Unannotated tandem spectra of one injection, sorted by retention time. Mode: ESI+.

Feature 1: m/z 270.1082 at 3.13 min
Product m/z I(rel)
=======================
136.061     1000
137.065     318
138.062     112
138.068     104
270.109     447

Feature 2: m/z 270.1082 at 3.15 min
Product m/z I(rel)
=======================
135.954     1000
136.990     497
138.090     222
210.162     28
252.209     39
253.110     24

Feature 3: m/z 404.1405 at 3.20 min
Product m/z I(rel)
=======================
115.901     32
146.168     31
153.026     42
154.090     58
169.056     66
172.055     48
196.177     66
208.089     59
211.086     36
220.108     62
222.016     31
250.132     72
267.097     54
268.237     56
272.291     36
284.282     69
285.110     93
292.257     36
293.104     80
306.108     30
314.211     42
316.140     41
317.170     76
321.210     121
330.199     30
340.936     37
350.154     130
358.242     132
360.162     247
368.253     205
369.197     102
372.223     266
376.393     85
384.258     56
386.286     1000
387.266     570

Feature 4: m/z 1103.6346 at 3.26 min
Product m/z I(rel)
=======================
375.964     234
587.524     120
675.164     140
754.426     476
779.768     47
782.187     76
818.820     120
829.335     137
900.156     199
914.178     1000
937.711     73
1056.698    159

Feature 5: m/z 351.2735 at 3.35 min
Product m/z I(rel)
=======================
187.106     62
191.042     23
193.143     45
194.053     30
202.981     308
205.139     26
218.950     36
221.073     29
268.937     1000
319.106     73
333.158     158
334.291     108

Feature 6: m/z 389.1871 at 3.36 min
Product m/z I(rel)
=======================
220.992     1000
241.091     54
269.032     424
307.135     190
371.300     187

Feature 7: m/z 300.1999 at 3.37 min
Product m/z I(rel)
=======================
128.953     347
133.086     227
135.004     118
136.062     284
159.065     185
168.052     137
179.991     65
192.985     74
194.116     111
213.159     174
218.075     445
218.117     90
218.986     188
236.137     111
268.107     92
268.151     1000
282.091     111
282.123     78
283.177     126

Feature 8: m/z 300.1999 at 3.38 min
Product m/z I(rel)
=======================
97.888      29
136.841     109
159.188     93
176.100     108
195.147     50
210.011     157
211.088     102
212.024     84
218.084     155
219.046     640
229.139     121
235.958     130
240.053     284
245.950     83
267.028     156
268.161     984
282.208     664
283.149     1000

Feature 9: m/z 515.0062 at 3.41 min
Product m/z I(rel)
=======================
104.992     377
120.966     21
186.995     1000
202.969     50
268.998     498

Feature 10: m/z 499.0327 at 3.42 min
Product m/z I(rel)
=======================
104.992     510
171.021     192
186.995     1000
253.024     189
268.998     501

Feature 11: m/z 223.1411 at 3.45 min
Product m/z I(rel)
=======================
128.982     40
140.985     49
149.004     56
163.040     63
165.099     70
175.068     24
177.031     1000
179.096     116
180.174     26
195.117     129
205.117     619
206.094     163
207.083     170
208.912     43

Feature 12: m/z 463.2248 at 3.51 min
Product m/z I(rel)
=======================
221.080     98
327.238     53
334.268     33
361.915     23
375.188     50
384.952     29
390.454     25
400.208     52
417.102     28
418.380     26
419.077     30
427.262     44
432.413     21
442.944     29
445.182     743
446.139     1000
446.974     22

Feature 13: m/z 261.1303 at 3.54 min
Product m/z I(rel)
=======================
91.978      26
104.088     33
112.930     31
120.037     29
156.079     27
184.133     105
201.159     40
208.132     32
213.796     27
214.135     27
217.111     29
261.130     1000

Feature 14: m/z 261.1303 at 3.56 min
Product m/z I(rel)
=======================
88.073      28
121.094     37
135.134     27
147.175     22
151.112     47
154.971     24
157.075     27
157.947     25
163.012     23
173.178     34
176.056     32
177.829     63
187.199     37
203.167     115
203.933     49
205.137     43
207.161     42
208.074     29
215.107     23
216.109     484
217.074     140
217.926     29
219.085     52
225.115     57
226.169     84
229.220     118
243.193     1000
244.134     130

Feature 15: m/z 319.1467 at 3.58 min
Product m/z I(rel)
=======================
98.984      302
128.953     86
140.953     26
144.928     33
146.899     22
160.898     30
161.991     20
208.954     32
211.933     22
237.877     25
239.921     57
240.076     27
271.280     23
319.146     1000

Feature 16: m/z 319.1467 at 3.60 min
Product m/z I(rel)
=======================
97.003      40
99.010      47
149.022     71
162.969     39
171.045     51
186.947     145
188.964     88
190.984     111
193.099     139
195.221     21
196.946     60
208.971     1000
227.029     22
230.956     74
232.827     21
233.807     146
237.833     43
242.233     34
246.922     31
258.102     47
263.261     58
274.216     24
274.988     132
276.028     83
277.209     68
283.167     38
284.266     61
287.146     209
288.851     93
290.149     28
298.954     68
301.063     411
306.844     179

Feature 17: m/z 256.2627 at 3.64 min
Product m/z I(rel)
=======================
85.086      27
98.049      160
110.107     113
112.970     26
115.158     22
116.080     78
130.054     119
141.063     44
150.079     23
154.083     29
158.896     37
164.099     38
184.059     62
186.123     38
192.186     58
196.204     91
198.236     113
199.206     39
211.267     23
212.035     121
220.212     287
221.136     169
228.254     82
237.246     100
238.207     1000
239.167     368
240.214     152

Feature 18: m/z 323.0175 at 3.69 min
Product m/z I(rel)
=======================
95.097      27
98.917      32
113.116     28
131.076     28
134.992     25
137.082     91
149.043     37
151.030     27
165.094     39
169.083     42
178.903     89
194.101     25
208.904     186
210.981     532
212.967     139
216.955     40
219.209     40
223.001     26
224.166     20
225.122     125
245.260     53
260.253     28
261.298     67
265.161     26
273.090     27
277.172     131
278.174     97
279.082     43
287.288     48
291.161     94
293.346     95
304.186     27
305.094     1000
306.117     132

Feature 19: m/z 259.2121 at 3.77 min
Product m/z I(rel)
=======================
117.931     535
119.086     568
168.087     581
175.110     1000
213.157     827
241.196     722

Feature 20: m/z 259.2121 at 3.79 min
Product m/z I(rel)
=======================
147.021     29
161.172     52
163.048     30
175.155     144
177.098     39
178.074     92
184.012     35
186.167     27
189.214     25
192.111     34
201.207     460
213.204     222
214.143     137
215.052     60
227.045     173
229.153     21
231.097     98
241.101     1000
242.229     386

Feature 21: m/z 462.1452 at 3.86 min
Product m/z I(rel)
=======================
104.107     95
122.038     52
130.030     75
184.073     445
206.069     57
207.948     60
217.145     46
221.111     1000
222.110     86
244.768     49
263.121     77
319.148     109
341.017     70
375.171     121
444.273     50

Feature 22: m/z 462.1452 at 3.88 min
Product m/z I(rel)
=======================
184.024     58
190.907     34
194.129     64
221.068     93
222.964     29
233.160     43
247.007     51
249.081     38
265.136     42
267.308     31
276.142     39
289.120     35
291.093     49
313.259     29
332.108     53
333.256     66
370.185     30
373.232     36
375.244     56
379.143     41
390.155     50
402.301     35
404.381     39
406.194     41
415.204     32
416.259     109
417.238     217
419.211     85
427.441     35
429.381     80
430.331     217
443.289     149
444.221     821
445.164     1000
445.922     47
453.669     55

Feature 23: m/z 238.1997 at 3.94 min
Product m/z I(rel)
=======================
125.015     345
128.107     241
179.062     464
206.118     150
207.057     1000
220.088     827
220.131     133
221.127     225
221.165     772

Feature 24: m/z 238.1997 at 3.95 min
Product m/z I(rel)
=======================
128.090     27
164.087     33
175.091     30
177.011     32
182.103     27
193.156     1000
194.044     38
203.951     20
206.152     77
207.094     38
210.102     43
220.152     315
221.074     174

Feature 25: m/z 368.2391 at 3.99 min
Product m/z I(rel)
=======================
171.215     22
179.192     26
194.123     29
195.156     44
203.049     20
208.097     30
210.108     34
214.126     22
224.128     25
238.138     37
239.291     22
252.139     25
254.118     32
266.079     139
281.244     27
287.074     30
293.221     22
294.280     31
305.279     78
308.198     37
310.078     35
318.239     29
322.306     33
323.187     147
332.186     81
333.278     65
335.201     27
336.275     185
349.404     183
350.197     1000
351.213     252

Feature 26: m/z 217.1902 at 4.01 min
Product m/z I(rel)
=======================
111.007     22
121.082     31
125.094     39
135.010     47
143.068     32
155.122     147
155.934     28
157.079     62
161.004     28
171.220     34
172.146     1000
173.099     157
175.108     41
189.162     25
198.126     29
199.200     316
200.146     127

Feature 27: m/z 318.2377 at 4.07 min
Product m/z I(rel)
=======================
132.101     28
138.141     21
168.053     25
169.166     39
174.101     34
181.171     43
198.106     28
203.039     22
209.041     33
216.111     100
221.060     63
223.085     23
237.161     31
248.217     27
255.277     70
257.156     44
258.218     25
260.108     28
264.230     26
273.103     129
274.935     76
277.094     26
282.239     89
290.240     25
300.163     1000
301.216     249
309.764     25

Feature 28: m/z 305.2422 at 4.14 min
Product m/z I(rel)
=======================
95.099      37
122.077     34
149.042     67
161.007     46
171.155     26
174.085     51
181.108     58
191.147     28
193.039     29
195.144     63
198.142     62
204.979     83
207.074     63
208.943     29
210.156     280
213.123     33
215.130     26
217.093     103
221.226     31
229.248     43
241.255     48
242.121     64
245.137     218
247.223     74
251.163     44
252.253     44
259.258     184
260.058     134
261.303     72
262.196     63
263.210     35
269.158     159
273.140     183
277.251     193
287.182     1000
288.220     687

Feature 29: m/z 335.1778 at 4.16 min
Product m/z I(rel)
=======================
207.114     20
221.162     143
233.121     31
253.187     23
271.218     26
281.250     66
289.141     36
290.205     24
299.142     188
303.246     38
317.185     1000
318.169     27

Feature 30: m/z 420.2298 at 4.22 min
Product m/z I(rel)
=======================
127.168     23
171.157     23
245.106     31
249.040     173
250.053     214
251.012     25
263.025     191
275.187     29
276.203     31
290.161     26
293.264     23
294.216     30
339.208     23
357.190     113
362.169     56
375.080     117
384.168     125
388.193     72
402.140     1000
403.235     126

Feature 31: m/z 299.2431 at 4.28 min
Product m/z I(rel)
=======================
143.150     27
147.065     28
148.126     34
151.111     29
159.121     29
173.048     22
187.125     84
189.239     21
199.089     82
203.064     31
204.083     33
211.089     40
212.062     22
225.226     33
227.204     33
228.261     27
235.128     336
238.149     24
239.172     32
241.224     623
245.094     90
254.090     35
255.195     71
263.127     112
267.195     556
269.832     28
271.135     66
281.120     576
282.175     1000
282.973     113
283.938     43

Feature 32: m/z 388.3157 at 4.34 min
Product m/z I(rel)
=======================
146.098     31
204.055     21
221.219     138
222.033     24
225.880     24
228.182     22
231.045     42
252.097     29
271.035     20
283.096     36
289.226     52
290.188     34
294.262     98
303.040     28
307.123     104
312.214     106
316.241     23
317.301     21
321.126     21
324.348     24
325.199     140
330.306     1000
331.716     31
343.279     107
344.203     20
350.361     78
352.242     233
356.240     75
370.238     321
371.205     129

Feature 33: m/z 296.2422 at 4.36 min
Product m/z I(rel)
=======================
233.286     43
251.145     1000
252.084     34
261.277     84
264.155     53
278.178     483
279.196     557

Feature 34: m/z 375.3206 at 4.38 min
Product m/z I(rel)
=======================
144.862     33
172.045     1000
179.174     28
207.219     33
212.232     196
216.106     132
217.130     245
233.189     30
234.142     61
235.085     64
239.204     28
249.054     127
256.079     84
257.216     231
259.226     29
270.240     64
271.100     37
290.267     29
291.247     51
294.172     732
305.271     131
307.221     343
312.198     696
315.110     51
316.026     25
319.128     53
321.209     88
330.175     165
331.186     53
332.889     46
335.348     45
339.252     103
340.172     80
343.202     60
357.316     825
358.209     186

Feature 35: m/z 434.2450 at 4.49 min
Product m/z I(rel)
=======================
245.109     39
249.078     42
250.084     37
263.004     259
320.848     23
321.906     35
322.996     31
323.881     24
371.197     23
389.204     37
398.261     113
402.257     32
416.157     1000
417.160     36

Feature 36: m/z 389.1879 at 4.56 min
Product m/z I(rel)
=======================
130.032     8
221.110     155
222.114     70
389.189     1000

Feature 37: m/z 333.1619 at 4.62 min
Product m/z I(rel)
=======================
129.918     37
140.817     37
171.030     65
179.105     42
187.192     70
192.901     49
221.191     1000
227.010     49
233.286     36
235.180     46
261.203     39
262.076     41
266.833     44
273.107     143
288.257     51
289.021     57
290.190     192
291.198     80
297.171     59
301.095     115
315.251     745
316.014     45

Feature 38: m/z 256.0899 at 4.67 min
Product m/z I(rel)
=======================
184.135     24
197.152     68
207.129     157
211.045     147
220.112     73
224.163     78
225.083     225
237.093     233
238.070     1000
239.084     103

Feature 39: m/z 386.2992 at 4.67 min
Product m/z I(rel)
=======================
97.065      83
114.138     63
119.875     56
129.039     63
138.127     743
190.157     77
194.113     112
216.905     69
221.109     112
286.329     62
299.319     67
305.364     69
340.148     180
350.229     1000

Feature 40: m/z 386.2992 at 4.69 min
Product m/z I(rel)
=======================
186.079     97
196.130     45
198.070     78
205.236     50
206.215     55
214.959     47
219.232     41
221.082     45
225.215     29
234.290     47
246.171     156
255.158     107
256.088     57
258.074     34
260.199     49
263.278     38
278.273     33
281.080     34
290.299     66
292.200     37
305.328     68
310.263     204
312.300     113
323.235     316
326.068     99
328.263     29
330.124     77
340.289     173
341.236     92
342.248     38
348.237     73
350.263     648
354.211     311
358.428     54
368.273     1000
369.291     354

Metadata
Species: Mus musculus
MS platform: LTQ Orbitrap Velos
Preparation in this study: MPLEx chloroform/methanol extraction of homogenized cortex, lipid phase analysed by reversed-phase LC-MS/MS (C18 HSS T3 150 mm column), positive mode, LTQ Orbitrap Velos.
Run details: treatment: West Nile virus E218A mutant; strain: C57BL/6J; time: 6 days; extract: MPLEx chloroform/methanol, lipid phase; material: brain cortex; method: LC-MS/MS lipidomics, positive mode, C18 150 mm
Data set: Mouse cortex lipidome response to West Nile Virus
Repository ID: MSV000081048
